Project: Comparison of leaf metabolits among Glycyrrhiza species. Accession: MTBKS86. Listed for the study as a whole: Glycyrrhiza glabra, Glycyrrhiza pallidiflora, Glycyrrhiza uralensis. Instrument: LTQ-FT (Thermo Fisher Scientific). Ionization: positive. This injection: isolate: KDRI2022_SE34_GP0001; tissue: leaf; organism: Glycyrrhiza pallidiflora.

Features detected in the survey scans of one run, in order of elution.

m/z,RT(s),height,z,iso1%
356.061,407,4.0e4,-,-
471.081,407,4.0e4,-,-
247.038,407,3.5e4,-,-
242.083,407,2.9e4,-,-
249.072,407,2.3e4,-,-
638.214,407,2.0e4,-,-
238.038,409,4.7e4,-,-
384.150,409,3.5e4,-,-
461.098,409,2.8e4,-,-
316.159,411,8.1e4,-,-
337.161,411,3.8e4,-,-
609.271,411,2.6e4,-,-
473.082,411,2.2e4,-,-
810.918,413,6.5e4,1,20
459.102,413,6.3e4,-,-
536.165,413,4.9e4,-,-
233.059,413,4.8e4,-,-
308.001,413,4.5e4,-,-
233.062,413,4.5e4,-,-
622.219,413,4.0e4,-,-
443.124,413,3.9e4,-,-
740.246,413,3.5e4,-,-
457.103,413,3.4e4,-,-
309.998,413,3.4e4,-,-
404.140,413,2.0e4,-,-
299.134,415,6.1e4,-,-
614.287,415,4.2e4,-,-
316.153,415,4.2e4,-,-
321.109,415,4.0e4,-,-
545.169,415,2.5e4,-,-
658.277,415,1.9e4,-,-
316.163,415,1.9e4,-,-
627.271,416,4.5e4,-,-
351.126,416,2.8e4,-,-
633.222,416,2.4e4,-,-
625.238,420,5.7e4,-,-
662.185,420,5.5e4,1,25
683.143,420,2.5e4,-,-
621.224,422,7.5e4,-,-
638.251,422,5.5e4,-,-
472.203,422,4.6e4,-,-
432.198,422,4.3e4,-,-
662.203,422,3.2e4,-,-
645.187,422,2.8e4,-,-
368.155,422,2.6e4,-,-
667.228,422,2.0e4,-,-
317.164,422,1.9e4,-,-
984.305,422,1.9e4,-,-
465.208,423,7.6e4,-,-
643.206,423,7.1e4,-,-
308.091,423,6.7e4,-,-
344.155,423,5.8e4,-,-
627.176,423,5.3e4,-,-
228.136,423,4.8e4,-,-
507.229,423,4.3e4,-,-
349.110,423,3.5e4,-,-
561.203,423,2.9e4,-,-
356.119,425,6.7e4,-,-
340.116,425,5.7e4,-,-
340.121,425,5.1e4,-,-
477.218,425,3.0e4,-,-
587.216,425,2.5e4,-,-
583.185,426,9.3e4,-,-
256.139,426,8.5e4,-,-
782.257,426,3.6e4,-,-
613.195,426,3.2e4,-,-
291.105,426,3.1e4,-,-
349.111,426,2.8e4,-,-
361.053,426,2.6e4,-,-
589.232,426,2.4e4,-,-
499.200,426,2.3e4,-,-
559.221,426,2.2e4,-,-
361.074,426,2.0e4,-,-
261.095,427,7.6e4,-,-
261.090,427,2.3e4,-,-
641.191,429,2.3e4,-,-
465.122,433,3.5e4,-,-
235.180,435,6.9e4,-,-
380.032,435,4.7e4,-,-
379.039,435,2.6e4,-,-
222.061,437,4.1e4,-,-
235.177,437,3.6e4,-,-
227.016,437,2.9e4,-,-
377.042,440,3.5e4,-,-
378.026,445,2.8e4,-,-
235.177,451,3.6e4,-,-
377.042,451,3.0e4,-,-
235.181,453,6.6e4,-,-
235.181,456,7.0e4,-,-
286.140,456,1.9e4,-,-
407.043,461,2.5e4,-,-
377.042,465,3.3e4,-,-
379.039,472,2.1e4,-,-
407.043,474,6.0e4,-,-
215.016,480,2.8e4,-,-
309.998,484,4.9e4,-,-
557.030,485,3.4e4,1,16
807.064,485,3.0e4,1,24
345.079,485,2.4e4,-,-
256.043,485,2.3e4,-,-
621.052,485,2.1e4,1,23
210.061,485,1.8e4,-,-
615.036,487,8.9e4,1,19
429.025,487,3.6e4,-,-
340.124,487,2.5e4,-,-
308.001,489,5.3e4,1,12
407.043,491,6.1e4,1,16
308.021,491,2.7e4,-,-
210.061,491,1.9e4,-,-
625.276,493,1.9e4,1,28
380.032,501,4.3e4,1,21
215.016,504,2.3e4,-,-
423.008,510,2.3e4,-,-
380.032,518,4.1e4,-,-
309.998,518,3.6e4,-,-
407.043,531,2.6e4,-,-
379.039,531,2.3e4,-,-
309.998,536,3.2e4,-,-
469.354,553,1.9e4,1,26
235.181,555,6.2e4,-,-
380.032,555,4.6e4,-,-
377.042,555,2.9e4,-,-
607.265,555,2.1e4,1,13
379.039,555,2.0e4,1,14
380.032,562,3.8e4,-,-
235.181,565,5.3e4,1,19
1123.679,569,4.4e4,1,70
380.032,570,3.9e4,1,19
309.998,574,3.1e4,-,-
235.181,581,4.1e4,-,-
589.232,582,9.2e4,-,-
624.235,582,5.8e4,-,-
607.208,582,2.9e4,-,-
321.109,582,2.8e4,-,-
316.153,582,2.8e4,-,-
321.113,582,1.9e4,-,-
316.157,582,1.9e4,-,-
228.133,584,6.5e4,-,-
537.239,584,2.0e4,-,-
453.120,585,9.8e4,1,25
615.036,585,3.7e4,-,-
210.061,585,2.5e4,-,-
448.166,587,3.3e4,-,-
453.108,587,2.5e4,-,-
427.074,587,2.2e4,-,-
529.211,587,1.8e4,-,-
661.114,589,1.0e5,1,19
477.218,589,7.9e4,-,-
256.135,589,4.8e4,-,-
707.192,589,4.5e4,-,-
256.137,589,3.5e4,-,-
261.093,589,2.6e4,-,-
379.039,589,2.0e4,1,15
469.087,590,2.5e4,-,-
475.104,590,2.2e4,-,-
256.140,592,5.8e4,1,25
380.032,592,3.8e4,1,26
235.180,598,5.1e4,-,-
332.134,600,5.6e4,1,10
309.998,605,3.5e4,-,-
344.155,609,4.4e4,-,-
349.111,609,4.4e4,1,11
379.039,609,1.9e4,-,-
235.180,612,6.5e4,-,-
377.042,624,3.0e4,-,-
235.181,630,5.5e4,-,-
380.032,630,3.7e4,1,23
309.998,630,3.5e4,1,10
349.111,630,1.8e4,-,-
380.032,640,3.3e4,-,-
235.181,642,5.9e4,-,-
377.042,642,2.1e4,1,13
607.265,644,1.9e4,-,-
377.042,645,2.5e4,1,12
309.998,647,3.5e4,-,-
380.032,649,3.6e4,-,-
235.181,651,4.3e4,-,-
309.998,659,3.4e4,-,-
380.032,663,4.0e4,-,-
377.042,663,2.7e4,-,-
379.039,690,1.8e4,-,-
380.032,698,3.8e4,1,22
377.042,698,2.5e4,-,-
235.181,705,5.2e4,1,8
375.090,707,2.6e4,1,18
353.108,707,2.0e4,-,-
275.110,709,2.7e4,-,-
235.181,710,5.9e4,1,7
309.998,710,3.4e4,1,13
235.177,710,2.9e4,1,13
275.111,712,2.1e4,-,-
380.032,714,3.9e4,-,-
273.095,714,1.9e4,-,-
289.089,716,2.4e4,-,-
331.100,717,3.1e4,-,-
379.039,717,2.0e4,-,-
235.181,734,5.2e4,-,-
666.245,736,2.2e4,-,-
380.032,738,4.4e4,1,18
377.042,738,2.9e4,-,-
